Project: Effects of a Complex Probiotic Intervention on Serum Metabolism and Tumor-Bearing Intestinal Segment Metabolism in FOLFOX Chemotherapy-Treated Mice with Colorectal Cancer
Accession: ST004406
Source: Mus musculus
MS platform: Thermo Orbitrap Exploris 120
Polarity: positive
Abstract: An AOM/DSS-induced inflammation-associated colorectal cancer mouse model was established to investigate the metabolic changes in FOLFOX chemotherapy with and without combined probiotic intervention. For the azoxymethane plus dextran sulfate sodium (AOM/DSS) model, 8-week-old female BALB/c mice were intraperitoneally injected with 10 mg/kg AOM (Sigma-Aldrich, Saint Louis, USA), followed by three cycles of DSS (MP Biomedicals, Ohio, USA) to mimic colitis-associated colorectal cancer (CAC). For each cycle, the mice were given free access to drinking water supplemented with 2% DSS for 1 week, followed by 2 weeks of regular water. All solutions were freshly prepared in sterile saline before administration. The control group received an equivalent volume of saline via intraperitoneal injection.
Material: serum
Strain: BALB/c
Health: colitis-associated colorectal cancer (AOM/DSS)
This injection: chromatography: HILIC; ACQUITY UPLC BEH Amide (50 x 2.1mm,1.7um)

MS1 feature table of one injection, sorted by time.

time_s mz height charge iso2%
239 219.098 4.0e5 - -
239 144.928 1.2e5 - -
240 241.130 2.6e6 1 -
240 468.294 1.7e5 1 -
240 205.086 9.6e4 - -
241 261.145 1.8e6 - -
241 213.124 4.4e5 1 -
241 245.114 1.7e5 - -
241 107.967 1.1e5 - -
242 246.145 3.8e5 - -
242 286.140 2.0e5 - -
242 314.124 1.5e5 - -
243 207.098 2.6e5 - -
243 246.156 1.1e5 - -
244 227.114 5.5e5 - -
244 250.178 1.8e5 - -
244 281.049 1.7e5 - -
244 189.160 1.5e5 - -
244 245.125 8.5e4 - -
244 249.096 8.4e4 - -
244 316.189 7.5e4 - -
244 252.157 7.3e4 - -
245 229.119 1.4e6 1 -
245 122.081 7.8e5 - -
245 133.097 3.4e5 - -
245 301.141 1.3e5 - -
245 266.173 1.3e5 - -
245 275.135 1.1e5 - -
246 156.077 2.9e6 1 -
246 110.071 2.3e5 - -
246 244.093 7.3e4 - -
247 205.082 2.0e6 1 -
247 249.108 3.3e5 - -
247 295.096 3.1e5 - -
247 231.098 1.4e5 - -
248 142.939 7.6e5 - -
248 133.061 6.0e5 - -
248 276.196 5.5e5 1 -
248 242.079 3.9e5 - -
248 134.045 3.2e5 - -
248 114.055 2.4e5 - -
248 188.055 2.1e5 1 -
248 338.342 1.7e5 - -
248 257.933 1.6e5 - -
248 220.916 1.5e5 - -
248 226.180 1.4e5 - -
248 215.082 1.2e5 - -
248 88.039 1.1e5 - -
248 340.865 8.4e4 - -
248 212.165 8.2e4 - -
248 407.229 7.8e4 - -
248 128.071 2.1e6 1 -
248 144.982 5.5e5 1 49
248 310.177 4.1e5 1 -
248 144.066 4.0e5 - -
248 288.254 2.8e5 1 -
248 158.913 1.9e5 - -
248 191.066 1.2e5 - -
248 244.191 1.2e5 - -
248 240.906 1.0e5 - -
248 218.975 8.4e4 - -
249 333.141 1.6e6 - -
249 226.084 1.0e6 1 -
249 262.888 6.2e5 - -
249 382.838 3.4e5 - -
249 278.862 3.3e5 - -
249 219.098 2.8e5 - -
249 398.812 2.7e5 - -
249 213.066 2.2e5 - -
249 262.103 1.9e5 - -
249 202.071 1.4e5 - -
249 164.045 1.4e5 - -
249 89.035 7.0e4 - -
249 294.836 6.6e4 - -
249 230.175 6.2e4 - -
250 159.076 1.3e6 - -
250 84.044 1.3e6 1 -
250 235.093 9.2e5 - -
250 148.061 9.0e5 - -
250 154.074 7.7e5 - -
250 309.130 4.2e5 1 -
250 132.066 2.8e5 - -
250 298.101 2.5e5 - -
250 166.053 2.3e5 - -
250 177.106 2.2e5 - -
250 336.088 2.0e5 - -
250 337.143 1.7e5 - -
250 259.093 1.7e5 - -
250 140.118 1.4e5 - -
250 166.086 1.3e5 - -
250 300.844 1.2e5 - -
250 213.087 9.7e4 - -
250 404.819 9.3e4 - -
250 182.081 9.0e4 - -
250 496.341 8.1e4 - -
250 420.794 7.5e4 - -
250 136.064 6.6e4 - -
250 155.046 6.1e4 - -
251 305.146 1.3e6 1 -
251 164.921 2.2e5 - -
251 284.870 1.7e5 - -
251 180.895 1.5e5 - -
251 150.058 1.4e5 - -
251 288.119 9.1e4 - -
251 285.120 9.0e4 - -
251 306.852 7.1e4 - -
251 322.826 6.9e4 - -
251 142.061 6.6e4 - -
251 314.075 6.1e4 - -
252 188.176 1.4e5 - -
252 365.174 1.3e5 - -
252 168.077 1.1e5 - -
252 294.091 1.1e5 - -
252 163.050 8.3e4 - -
252 685.344 7.8e4 - -
252 170.093 2.4e6 - -
252 83.060 1.0e6 - -
252 232.141 4.6e5 - -
252 203.139 4.0e5 1 -
252 174.135 2.3e5 - -
253 247.129 3.0e5 1 -
253 233.113 1.6e5 - -
253 174.099 9.3e4 - -
253 229.155 6.1e4 - -
254 180.088 3.4e5 - -
254 351.159 1.4e5 - -
254 198.085 1.0e5 - -
254 211.192 6.2e4 - -
254 182.058 6.2e4 - -
255 327.080 3.1e5 - -
255 204.134 1.2e5 - -
255 214.059 6.6e4 - -
256 173.021 1.0e5 - -
256 212.043 9.3e4 - -
256 186.099 9.2e4 - -
256 253.203 7.9e4 - -
256 83.061 1.0e6 - -
256 290.146 1.1e5 - -
257 266.160 2.8e5 - -
257 304.162 2.7e5 - -
259 429.211 6.5e4 - -
260 128.071 1.1e6 - -
260 272.172 8.4e4 - -
260 156.949 9.3e4 - -
260 551.239 8.1e4 - -
261 128.954 8.4e4 - -
261 263.161 7.6e4 - -
261 144.928 6.3e4 - -
262 156.068 1.1e5 - -
263 140.093 3.6e5 - -
263 198.135 1.1e5 - -
263 369.225 8.7e4 - -
263 158.104 6.4e4 - -
264 156.066 6.4e4 - -
265 255.134 2.6e5 1 -
265 239.187 6.4e4 - -
266 404.176 2.1e5 1 -
266 156.069 1.4e5 - -
267 239.139 1.0e5 - -
267 332.194 8.6e4 - -
267 172.922 7.1e4 - -
268 337.172 2.6e6 1 2
268 225.124 8.5e5 1 -
268 712.832 1.1e5 2 -
268 662.308 1.1e5 2 -
268 295.150 3.2e5 1 -
271 266.173 1.0e5 - -
272 783.335 1.7e5 2 -
272 791.848 1.2e5 2 -
272 794.326 7.7e4 - -
272 187.144 6.5e4 - -
273 233.150 6.9e5 - -
273 156.069 1.7e5 - -
273 219.134 7.9e4 - -
274 820.870 2.2e6 2 -
274 770.346 3.9e5 2 -
274 831.861 3.7e5 2 -
274 861.386 2.4e5 2 -
274 842.850 1.0e5 2 -
274 839.847 9.3e4 - -
275 291.155 1.6e5 - -
275 205.118 1.4e5 - -
275 178.059 1.2e5 - -
275 781.336 7.1e4 2 -
276 318.203 6.6e4 - -
276 446.136 6.4e4 - -
276 898.920 9.3e5 2 -
276 606.943 2.8e5 3 -
276 599.616 2.1e5 3 -
276 386.124 1.0e5 - -
276 909.911 9.3e4 2 -
276 247.165 9.2e4 - -
277 293.171 2.7e5 1 -
277 848.396 2.7e5 2 -
277 281.049 2.6e5 - -
277 359.125 2.4e5 1 -
277 375.099 1.5e5 - -
277 430.162 1.1e5 - -
277 1096.040 8.8e4 2 -
277 402.099 8.5e4 - -
277 288.088 7.2e4 - -
277 1091.787 6.7e4 2 -
277 159.113 6.3e4 - -
278 304.162 8.0e5 1 -
278 262.051 4.3e5 - -
278 982.989 3.1e5 - -
278 982.739 2.6e5 2 -
278 983.490 1.7e5 - -
278 982.488 1.4e5 - -
278 1093.665 1.3e5 - -
278 206.055 1.1e5 - -
278 977.244 9.5e4 - -
278 988.486 9.3e4 - -
278 977.494 9.0e4 - -
278 1092.041 9.0e4 - -
278 885.896 6.8e4 - -
279 884.389 1.2e5 1 -
279 1095.290 9.3e4 - -
279 1091.914 7.2e4 - -
279 316.979 7.1e4 - -
279 170.129 6.3e4 - -
279 1094.165 6.2e4 - -
280 1093.541 1.4e5 - -
280 1093.790 1.2e5 - -
280 1093.914 1.1e5 1 104
280 1092.165 1.1e5 - -
280 1094.040 7.5e4 1 -
280 1090.164 7.5e4 - -
280 297.023 6.3e4 - -
280 1097.286 6.1e4 2 -
280 1092.417 1.7e5 - -
280 239.002 1.1e5 - -
280 1098.539 7.1e4 - -
280 974.261 6.8e4 - -
281 276.156 4.5e5 1 -
281 217.155 1.3e5 - -
281 275.160 1.2e5 - -
281 307.150 1.1e5 - -
281 1095.791 9.5e4 2 -
281 973.930 8.3e4 - -
281 241.031 8.3e4 - -
282 318.130 2.0e5 - -
282 1095.541 1.1e5 - -
282 1094.666 8.4e4 2 -
282 1094.417 7.0e4 2 -
282 1094.541 6.3e4 - -
283 221.150 7.7e5 1 -
283 289.140 2.2e5 1 -
283 1098.163 7.8e4 2 -
283 375.224 7.3e5 - -
283 124.087 1.2e5 - -
283 1091.540 6.1e4 - -
284 156.085 2.1e5 - -
284 171.096 1.9e5 - -
284 642.660 7.8e4 - -
285 399.145 1.1e5 - -
285 204.147 8.7e4 - -
285 82.053 6.6e4 - -
286 116.071 2.6e6 - -
286 110.071 1.8e6 - -
286 242.642 1.4e6 2 -
286 157.074 2.7e5 - -
286 484.277 2.6e5 - -
286 613.159 8.0e4 - -
286 427.096 7.9e4 - -
286 1098.039 6.5e4 - -
287 70.065 4.5e5 - -
287 974.041 8.5e4 - -
287 973.377 7.9e4 - -
287 974.150 7.2e4 - -
288 95.060 1.1e5 - -
288 111.075 1.0e5 - -
288 200.023 7.2e4 - -
289 205.155 5.6e5 1 -
289 218.150 1.9e5 - -
290 279.686 1.6e5 2 -
290 115.087 1.6e6 1 -
290 160.108 6.9e4 - -
290 145.097 6.5e4 - -
291 70.065 7.1e5 - -
291 156.069 2.1e5 - -
291 156.070 1.7e5 - -
291 175.101 9.0e4 - -
292 188.139 9.5e5 1 -
292 1093.044 2.3e5 - -
292 973.489 1.1e5 - -
292 216.134 8.8e4 - -
292 1098.414 7.1e4 - -
292 220.926 6.2e4 - -
293 1092.920 2.8e5 - -
293 973.599 9.8e4 - -
293 174.124 5.3e5 - -
293 876.341 1.6e5 - -
293 1090.792 1.6e5 - -
293 1095.666 1.1e5 - -
293 1095.416 1.1e5 - -
293 1090.416 9.8e4 - -
293 1038.771 6.6e4 - -
294 191.139 2.0e6 1 -
294 189.135 1.3e6 1 -
294 521.021 4.1e5 2 -
294 240.111 3.6e5 - -
294 521.774 1.3e5 - -
294 874.338 1.3e5 - -
294 971.264 8.9e4 3 -
294 972.041 6.8e4 - -
294 973.155 6.6e4 - -
295 521.272 4.6e5 - -
295 1092.670 2.1e5 2 -
295 1090.667 1.9e5 - -
295 272.018 1.3e5 - -
295 971.376 1.1e5 - -
295 875.941 9.8e4 - -
295 253.096 6.6e4 - -
296 1092.795 2.7e5 2 -
296 1093.417 2.1e5 1 -
296 1092.546 1.7e5 - -
296 157.108 1.6e5 - -
296 260.197 1.4e5 - -
296 1090.918 1.4e5 - -
296 260.172 9.4e4 - -
296 1038.897 7.1e4 - -
296 969.483 6.2e4 - -
296 876.539 1.4e5 - -
296 1091.042 1.1e5 - -
296 971.819 1.1e5 - -
296 876.638 1.1e5 - -
296 197.101 1.0e5 - -
296 169.094 1.0e5 - -
296 694.360 9.8e4 3 -
296 1091.169 8.8e4 - -
296 1091.416 6.6e4 - -
297 1038.647 6.2e4 - -
298 176.116 7.7e5 - -
298 84.081 6.9e5 - -
298 175.129 3.9e5 - -
298 158.092 3.6e5 - -
298 130.097 3.0e5 - -
298 319.161 2.6e5 - -
298 971.708 1.4e5 - -
298 1094.793 9.4e4 - -
298 1096.168 7.8e4 - -
298 1091.291 7.0e4 - -
298 175.058 6.6e4 - -
299 130.086 2.1e6 - -
299 144.102 1.1e5 - -
299 1186.875 6.8e4 - -
299 876.440 1.4e5 - -
299 175.135 9.9e4 - -
299 973.709 9.1e4 - -
299 148.110 6.6e4 - -
299 1097.784 6.1e4 - -
300 876.141 1.8e5 - -
300 297.145 1.6e5 - -
300 876.241 1.6e5 - -
300 971.487 1.4e5 - -
300 874.639 1.3e5 - -
300 874.239 9.7e4 2 -
301 357.250 4.1e5 1 -
301 156.070 1.5e5 - -
301 131.090 1.4e5 - -
301 391.961 8.5e4 - -
301 876.739 8.2e4 - -
301 969.706 6.3e4 - -
302 208.156 2.0e5 - -
302 874.438 1.3e5 - -
302 876.042 1.2e5 - -
302 973.266 7.0e4 - -
302 161.129 2.2e6 1 -
302 1090.542 1.3e5 - -
302 971.930 8.5e4 - -
302 273.145 8.1e4 - -
303 175.115 7.4e5 - -
303 874.540 1.3e5 - -
304 129.102 2.5e5 - -
304 874.838 8.2e4 - -
305 369.250 1.4e5 - -
305 151.062 9.5e4 - -
305 974.261 6.8e4 - -
305 309.166 2.2e6 1 3
305 109.076 1.2e5 - -
305 197.989 9.9e4 - -
306 175.143 1.1e6 1 -
306 151.626 2.5e5 2 -
306 223.045 6.3e4 - -
307 83.060 1.3e6 - -
307 298.188 2.2e5 1 -
307 106.086 1.7e5 - -
308 158.165 7.8e4 - -
308 74.060 6.3e5 - -
308 152.071 1.6e5 - -
308 228.090 1.0e5 - -
309 126.055 3.8e5 - -
311 316.188 6.5e4 - -
312 83.060 1.5e6 1 -
313 246.243 7.0e4 - -
313 263.176 6.3e4 - -
314 250.178 1.5e5 - -
315 97.076 7.2e5 1 -
315 301.141 1.3e5 - -
